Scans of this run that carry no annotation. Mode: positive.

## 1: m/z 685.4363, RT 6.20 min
HIGH (>25%) at m/z 184.0743 685.4399.
MID (5-25%) at m/z 117.0695 190.9024 192.8772 283.1545 342.7724 401.2383 493.6830 597.7601 651.3857.
LOW (<5%) at m/z 180.8716 251.2567 269.1376 344.7766 349.7739 367.3397 388.1864 402.2246 436.7751 447.9337 491.1637 588.4896 637.1841 670.3976 682.2293 683.4232 683.4852.

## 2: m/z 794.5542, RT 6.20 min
HIGH (>25%) at m/z 184.0727.
MID (5-25%) at m/z 651.5311 652.5438 790.5660 792.5541 792.5956.
LOW (<5%) at m/z 133.0976 262.2571 731.4714 791.5714 792.5031.

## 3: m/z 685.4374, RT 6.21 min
HIGH (>25%) at m/z 685.4373.
MID (5-25%) at m/z 184.0697 271.1488 496.9655 683.6422 683.8898.
LOW (<5%) at m/z 149.0602 216.9229 349.8921 354.2657 420.8713 421.1811 421.2195 422.3507 536.4382 567.3828 617.5154 620.5338 634.9612 635.4621 636.8913 639.6543 641.4512 645.3707 653.1529 682.4606 683.4018 683.4426.

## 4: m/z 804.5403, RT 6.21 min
HIGH (>25%) at m/z 184.0726.
MID (5-25%) at m/z 804.5471.
LOW (<5%) at m/z 802.5355.

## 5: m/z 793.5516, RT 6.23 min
HIGH (>25%) at m/z 184.0727.
MID (5-25%) at m/z 146.9789 185.0777 611.5017 651.5378 653.5433 731.4905 790.5355 790.5679 791.5305 791.5712 793.5585.
LOW (<5%) at m/z 87.1004 295.1472 381.2940 408.8197 468.2599 580.3962 652.4048 654.5462 752.5549.

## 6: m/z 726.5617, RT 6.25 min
HIGH (>25%) at m/z 184.0722 685.4357 686.4364.
MID (5-25%) at m/z 203.1770 337.2736 361.2722 364.2596 551.3223 585.5264 586.5223 666.4787 687.4501 724.5128 726.5517.
LOW (<5%) at m/z 542.4910 583.5048 684.9476 687.4059.

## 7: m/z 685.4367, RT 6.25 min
HIGH (>25%) at m/z 685.4352.
LOW (<5%) at m/z 184.0746 360.0556 383.3045 437.0007 437.2577 440.2111 496.2564 496.3533 516.1351 519.2623 527.2336 537.4717 552.3402 587.5103 597.0637 609.4337 629.6061 649.0448 659.3110 664.3757 664.4562 668.2725 682.3900 683.0342 683.3282 683.5092 683.5645.

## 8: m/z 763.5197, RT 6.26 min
HIGH (>25%) at m/z 101.0709 184.0723.
MID (5-25%) at m/z 102.0737 185.0805 186.0758 705.4838 706.4818 759.5834 760.5698.
LOW (<5%) at m/z 164.0050 264.8307 638.9261 760.4715 761.5533.

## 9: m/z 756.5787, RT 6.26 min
HIGH (>25%) at m/z 184.0726.
LOW (<5%) at m/z 185.0796.

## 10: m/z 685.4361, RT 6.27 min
HIGH (>25%) at m/z 685.4349.
LOW (<5%) at m/z 182.8708 184.0753 244.0425 307.9893 346.7731 386.1172 500.3857 521.0711 552.3286 642.2214 643.7476 665.4596 683.4167.

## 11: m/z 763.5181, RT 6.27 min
HIGH (>25%) at m/z 101.0701 184.0735.
MID (5-25%) at m/z 185.0778 759.5731 760.5797 761.5726.

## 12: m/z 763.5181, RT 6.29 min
HIGH (>25%) at m/z 101.0704 184.0732.
MID (5-25%) at m/z 102.0742 164.0070 185.0763 330.2929 717.4785 759.5642 760.5775 760.7326 761.5879.
LOW (<5%) at m/z 705.4758.

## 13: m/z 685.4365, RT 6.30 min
HIGH (>25%) at m/z 685.4365.
LOW (<5%) at m/z 685.2775.

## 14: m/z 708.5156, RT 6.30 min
HIGH (>25%) at m/z 184.0729 186.0791 495.2636 551.3286 607.3954 663.4588 664.4466 705.5853 708.5128.
MID (5-25%) at m/z 115.9735 125.0006 185.0706 221.1460 228.8744 322.1320 352.3774 371.1768 377.7679 378.2107 417.0561 463.0721 496.2697 552.3410 591.2025 608.3979 609.4123 687.4585 704.5815.

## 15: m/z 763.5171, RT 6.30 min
HIGH (>25%) at m/z 101.0703 184.0729.
MID (5-25%) at m/z 185.0745 186.0769 759.5626 760.5853 761.5800.
LOW (<5%) at m/z 164.0096 237.9030 582.4938 718.5010.

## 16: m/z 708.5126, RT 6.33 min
HIGH (>25%) at m/z 184.0731 439.2037 495.2672 552.3323 607.3898 663.4601 664.4556 708.5093.
MID (5-25%) at m/z 80.9447 124.9935 185.0735 190.9014 256.8340 285.9493 377.8847 419.2304 508.3456 543.4033 551.3290 601.6682 608.0520 608.3925 622.9026 638.6901 663.9927 665.4569 705.5735 706.4991.

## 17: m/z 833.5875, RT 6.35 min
HIGH (>25%) at m/z 184.0732 649.5208 773.5052 833.5935.
MID (5-25%) at m/z 146.9787 173.0759 184.0418 197.9797 267.0021 301.8504 343.2704 489.2331 507.3622 596.4261 603.2923 625.5176 627.5375 628.5410 646.4921 650.5228 652.5316 770.4786 773.5671 774.5138 775.5052 775.5424 829.5565 830.5589.

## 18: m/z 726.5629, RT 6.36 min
HIGH (>25%) at m/z 685.4340 686.4370.
MID (5-25%) at m/z 184.0723 361.2747 663.4537 664.4686 687.4478.
LOW (<5%) at m/z 337.2725 585.5204 726.5538.

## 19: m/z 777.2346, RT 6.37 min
HIGH (>25%) at m/z 184.0723.
MID (5-25%) at m/z 223.0594 281.0511 299.0549 341.0241 355.0699 356.0683 371.1017 372.1027 373.0955 385.2675 387.2866 429.0837 445.1240 447.1132 503.1053 635.5376 719.4589 773.5787 774.5488 774.5958.
LOW (<5%) at m/z 150.0472 285.0083 297.0858 316.0962 597.4792 730.5026 775.5406.

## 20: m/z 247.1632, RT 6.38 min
HIGH (>25%) at m/z 124.0855 247.1635.
MID (5-25%) at m/z 80.9465 125.0882 146.0698 148.0844 189.1129 206.1342 236.8976.
LOW (<5%) at m/z 222.8628.

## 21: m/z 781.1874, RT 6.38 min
HIGH (>25%) at m/z 184.0730.
MID (5-25%) at m/z 185.0757 373.1029 778.5277 781.1897.
LOW (<5%) at m/z 371.1012 372.1001.

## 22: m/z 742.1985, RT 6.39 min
HIGH (>25%) at m/z 184.0724.
MID (5-25%) at m/z 83.0596 151.0454 181.0940 185.0728 252.0092 266.0220 285.0565 299.0570 359.0331 360.0274 361.2714 408.7988 415.0416 433.2977 503.1103 504.1094 505.1008 517.1104 569.2328 601.5142 602.5315 606.5524 648.2095 685.4487 723.4031 738.4639 739.4963.

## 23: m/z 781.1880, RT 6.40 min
HIGH (>25%) at m/z 184.0733 781.1891.
MID (5-25%) at m/z 778.5406.
LOW (<5%) at m/z 185.0762.

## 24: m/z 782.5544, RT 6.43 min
HIGH (>25%) at m/z 184.0728.
MID (5-25%) at m/z 185.0752 780.5551.

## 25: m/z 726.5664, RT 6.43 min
HIGH (>25%) at m/z 685.4389 686.4371.
MID (5-25%) at m/z 184.0739 337.2778 361.2708 585.5161 666.4805 687.4385.
LOW (<5%) at m/z 685.3676 688.4489.

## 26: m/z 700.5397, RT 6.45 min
HIGH (>25%) at m/z 184.0727.
MID (5-25%) at m/z 185.0750 337.2760.
LOW (<5%) at m/z 364.2596 559.5062 700.5295.

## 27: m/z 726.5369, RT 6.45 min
HIGH (>25%) at m/z 685.4340 686.4395.
MID (5-25%) at m/z 184.0734 337.2725 542.4894 585.5289 586.5356 666.4957 687.4487 724.5239.
LOW (<5%) at m/z 361.2815 664.4539 685.3589 688.4415.

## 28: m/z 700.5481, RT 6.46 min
HIGH (>25%) at m/z 184.0724.
MID (5-25%) at m/z 337.2746 364.2617.
LOW (<5%) at m/z 338.2791.

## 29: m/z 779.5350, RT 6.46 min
HIGH (>25%) at m/z 184.0731.
MID (5-25%) at m/z 185.0757.
LOW (<5%) at m/z 146.9799 776.5491.

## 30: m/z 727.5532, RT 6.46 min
HIGH (>25%) at m/z 184.0725 685.4360 686.4401.
MID (5-25%) at m/z 337.2733 585.5186 586.5287 666.4784 667.4810 687.4507 688.4364 725.5676 727.5497.
LOW (<5%) at m/z 185.0733 361.2752 543.4872.

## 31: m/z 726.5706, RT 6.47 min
HIGH (>25%) at m/z 184.0735 337.2745 685.4362 686.4318.
MID (5-25%) at m/z 361.2749 362.2758 390.2759 542.4809 552.3360 585.5308 586.5217 664.4680 666.4807 687.4508 724.5359.
LOW (<5%) at m/z 105.0662 472.5597 503.4999 587.5209 665.4691 667.4897 704.2625.

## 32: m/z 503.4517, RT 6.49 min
HIGH (>25%) at m/z 503.4544.
MID (5-25%) at m/z 80.9453 109.0626 192.0703 207.9442 226.0338 243.8586 251.1163 253.1636 253.8824 265.2729 332.8419 340.7799 403.2252 408.3000 411.2841 456.7511 460.6740 483.2986.
LOW (<5%) at m/z 314.7534.

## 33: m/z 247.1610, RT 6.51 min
HIGH (>25%) at m/z 124.0864.
MID (5-25%) at m/z 117.9863 124.0660 125.0893 149.0916 165.1078 189.1115 194.8791 216.0806 221.9182 230.1414 235.9029.
LOW (<5%) at m/z 148.0895.

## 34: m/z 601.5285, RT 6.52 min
HIGH (>25%) at m/z 601.5345.
MID (5-25%) at m/z 124.0840 126.1338 189.0501 195.0820 209.1118 210.9863 245.9534 256.8956 264.2717 265.2727 271.1050 365.2362 370.1255 414.9956 433.0275 455.9947 461.1734 506.3503 517.3705 530.4083 551.3961 557.5076 558.4951 582.3389 598.4968 599.2600.
LOW (<5%) at m/z 369.1580.

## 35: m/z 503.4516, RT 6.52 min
HIGH (>25%) at m/z 503.4551.
MID (5-25%) at m/z 107.9657 196.9625 260.8588 276.1405 355.9805.
LOW (<5%) at m/z 80.9448 161.1300 175.9557 272.1290 278.9111 334.2001 335.2800 337.1353 375.0112 389.9707 463.8007 486.3902.

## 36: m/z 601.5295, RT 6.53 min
HIGH (>25%) at m/z 601.5228.
MID (5-25%) at m/z 102.0634 133.9283 164.9819 193.0094 226.9586 243.0813 252.2756 293.7058 404.7203 415.2315 433.7954 434.8971 561.3486 573.2198 586.1727 599.3344 599.4857.
LOW (<5%) at m/z 190.9135 379.2020 514.1412 561.9891 599.2678 599.5298.

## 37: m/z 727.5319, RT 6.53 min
HIGH (>25%) at m/z 184.0734 337.2780 666.4822 685.4359 686.4438 725.5619.
MID (5-25%) at m/z 266.2868 271.9748 292.2996 295.3156 300.9473 338.2780 360.1061 361.2755 364.2783 390.2657 390.3070 391.2806 409.3587 542.4875 561.4058 585.5248 586.5199 589.5233 627.5317 667.4813 687.4416 724.5222.

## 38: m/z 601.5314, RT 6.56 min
HIGH (>25%) at m/z 601.5284.
MID (5-25%) at m/z 80.9482 124.0847 162.9071 180.9789 199.0753 267.1168 267.1733 279.7109 282.2817 286.0421 291.1937 307.1546 340.2969 362.9554 364.1709 372.8257 385.1979 410.7655 450.9320 471.9593 476.9090 496.8512 518.3641 563.4788 566.2169 579.9805 581.4425.

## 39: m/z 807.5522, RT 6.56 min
HIGH (>25%) at m/z 184.0725.
MID (5-25%) at m/z 185.0763.
LOW (<5%) at m/z 804.5586.

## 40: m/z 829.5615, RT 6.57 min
HIGH (>25%) at m/z 184.0738 645.4860 649.5118 769.4763 773.5160 829.5521.
MID (5-25%) at m/z 80.9465 86.0958 146.9817 165.1154 305.9819 441.2372 444.2652 623.5229 627.5245 627.5516 628.5401 646.4872 650.5205 770.4722 771.4775 772.4739 774.5043 828.0392.
LOW (<5%) at m/z 196.0858 651.4702 651.5234 825.4742.

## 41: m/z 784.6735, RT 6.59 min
HIGH (>25%) at m/z 184.0725 782.5721.
MID (5-25%) at m/z 185.0736 781.5605.

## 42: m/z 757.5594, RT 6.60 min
HIGH (>25%) at m/z 184.0724.
MID (5-25%) at m/z 185.0768 757.5591.

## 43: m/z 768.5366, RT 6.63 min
HIGH (>25%) at m/z 184.0718 627.5457.
MID (5-25%) at m/z 101.0714 120.9641 185.0815 213.0229 240.2377 259.1684 280.2693 290.0606 309.8552 330.1720 376.2369 428.8055 429.7921 488.9685 553.4009 594.6749 600.4532 611.4960 628.5363 640.6434 654.5690 725.5176 729.5056 754.5973 764.5640 766.3795.

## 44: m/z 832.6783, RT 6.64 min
HIGH (>25%) at m/z 86.0951 184.0716 645.4807 646.4857 649.5137 650.5275 770.4905 773.5009 828.5497 829.5483 830.5586.
MID (5-25%) at m/z 146.9816 156.9987 185.0768 203.1764 354.9804 496.0052 557.0981 623.4966 624.5110 627.5372 647.4982 769.4810 771.4992 774.5229 775.5131 778.5204 831.0264.

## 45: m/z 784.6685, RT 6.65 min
HIGH (>25%) at m/z 184.0728 782.5696.
LOW (<5%) at m/z 185.0754 264.2723.

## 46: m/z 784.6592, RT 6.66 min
HIGH (>25%) at m/z 184.0730 782.5691.
MID (5-25%) at m/z 185.0780.

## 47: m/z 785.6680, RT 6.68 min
HIGH (>25%) at m/z 184.0730 782.5693.
MID (5-25%) at m/z 185.0746 264.2689 783.5830.
LOW (<5%) at m/z 146.9796.

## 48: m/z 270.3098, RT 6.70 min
HIGH (>25%) at m/z 270.3134.
MID (5-25%) at m/z 135.0011 213.1289 242.2519.

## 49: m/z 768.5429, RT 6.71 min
HIGH (>25%) at m/z 184.0726 627.5347.
MID (5-25%) at m/z 101.0709 124.9980 178.0552 184.8875 185.0781 189.1670 191.0672 249.2396 255.9838 283.1359 299.1829 330.2810 341.3017 342.3140 394.9900 436.7387 477.0922 628.5525 628.6028 628.6663 648.3749 686.0518 705.4727 706.4845 765.4199 765.5565.

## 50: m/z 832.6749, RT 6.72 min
HIGH (>25%) at m/z 146.9807 184.0747 645.4866 649.5190 650.5253 769.4779 773.5089 828.5577 829.5529 830.5537.
MID (5-25%) at m/z 158.9660 249.9017 266.8459 318.9225 359.8621 467.2571 492.3185 492.8326 627.5446 646.4875 647.4877 651.5401 668.3900 770.4750 771.4863 775.4764 793.0127 829.0367.

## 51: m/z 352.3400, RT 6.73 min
HIGH (>25%) at m/z 329.3274 330.3274 352.3352.
MID (5-25%) at m/z 75.0251 80.9458 87.0621 91.0559 92.0584 145.1039 146.1033 168.1074 177.9982 181.0759 184.0686 184.9762 234.8601 235.2402 259.2454 309.3060 309.9464 331.3192 332.3251 348.3373.
LOW (<5%) at m/z 129.1102 147.1171 338.0345 348.8144.

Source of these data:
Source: Homo sapiens
MS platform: maXis
Preparation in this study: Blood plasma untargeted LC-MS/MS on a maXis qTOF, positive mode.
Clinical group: before antibiotics
Time: 005 min after dosing
Method: LC-MS/MS positive mode maXis
Treatment: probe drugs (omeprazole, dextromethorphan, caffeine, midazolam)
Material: blood plasma
Title: INN - Drug Metabolism Blood
MassIVE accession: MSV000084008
